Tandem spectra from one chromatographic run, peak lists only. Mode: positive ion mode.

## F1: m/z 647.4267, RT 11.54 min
strong (>30%): 647.4241
medium (5-30%): 81.0319 117.0927 447.2993 448.2919 467.3070 505.3401
weak (<5%): 313.2018

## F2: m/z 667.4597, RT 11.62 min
strong (>30%): 667.4538
medium (5-30%): 621.4226
weak (<5%): 311.2952 389.2542 409.2881 591.3815 651.4198

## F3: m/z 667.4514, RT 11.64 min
strong (>30%): 667.4537
weak (<5%): 99.0796 342.2254 475.2874 651.7604

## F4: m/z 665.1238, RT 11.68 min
strong (>30%): 117.0904 136.0592 423.2655 423.7588 447.2925 452.2916 467.3066 475.2850 496.3279 505.3366 651.4363 651.7693

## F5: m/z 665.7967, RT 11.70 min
strong (>30%): 117.0919 417.2473 423.2664 438.2952 447.2937 496.3312 505.3359 649.4274 651.4453 651.7722 652.1110
medium (5-30%): 136.0660 311.3055 409.2628 475.2837 510.5698 621.4279 663.4711

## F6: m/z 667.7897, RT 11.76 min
strong (>30%): 667.7913
weak (<5%): 186.1247 311.2946 380.2507 389.2404 409.2697 447.2961 467.3166 481.2982 496.3311 505.3444 525.3493 563.3753 621.4254 651.4426 651.7757

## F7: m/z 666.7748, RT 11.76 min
strong (>30%): 666.7739
medium (5-30%): 87.0441 117.0911 380.2580 409.2726 591.3774 621.4300 651.4398

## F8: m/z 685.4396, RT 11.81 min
strong (>30%): 685.4398

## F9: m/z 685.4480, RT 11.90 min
strong (>30%): 87.0427 365.2224 417.2529 423.7681 475.2968 481.3097 533.3380 591.3772 649.4177 670.7938 671.1061 671.4376 671.8007 683.4417

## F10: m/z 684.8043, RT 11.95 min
strong (>30%): 313.2084 342.2233 417.2493 475.2892 481.3124 496.3307 510.3223 533.3318 559.5168 591.3770 649.4262 650.4207 670.7850 671.1169

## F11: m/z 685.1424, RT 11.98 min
strong (>30%): 438.2857 447.2897 505.3513 559.5251 560.5228 670.7850 671.1048 679.4501 683.4453

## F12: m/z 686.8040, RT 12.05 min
strong (>30%): 686.8035
weak (<5%): 117.0905 135.0051 313.2054 380.2511 389.2630 409.2659 438.2905 447.2959 467.3050 505.3342 621.4244 679.4561 683.4414

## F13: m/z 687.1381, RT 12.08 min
strong (>30%): 687.1381
medium (5-30%): 685.4373
weak (<5%): 118.0974 380.2463 438.2853 439.2864 447.3017 467.8138 679.4700 680.4835 684.4412

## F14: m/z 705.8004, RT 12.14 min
strong (>30%): 705.8025
medium (5-30%): 394.2477 690.1348
weak (<5%): 452.2831 481.3212 534.3327 649.4128 687.1271 690.4650 690.8114

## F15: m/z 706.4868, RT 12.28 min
strong (>30%): 706.4856
medium (5-30%): 481.3063
weak (<5%): 621.4349 690.1342

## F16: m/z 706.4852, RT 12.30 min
strong (>30%): 706.4838
medium (5-30%): 690.1397
weak (<5%): 162.0525 175.1369 226.9526

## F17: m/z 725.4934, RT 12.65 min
strong (>30%): 725.4946
medium (5-30%): 685.4398 686.4355

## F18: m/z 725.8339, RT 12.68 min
strong (>30%): 725.8329
medium (5-30%): 438.2920 447.3053 685.4384 723.5209

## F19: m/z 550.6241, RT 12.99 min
strong (>30%): 550.6282
medium (5-30%): 176.0627 282.3141 547.3165

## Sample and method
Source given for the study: food metagenome
Instrument: maXis
Extract: ethanol-water
Method: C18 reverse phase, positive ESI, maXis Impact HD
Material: food
Data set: GFOP - Food - Plate1-26;28
Repository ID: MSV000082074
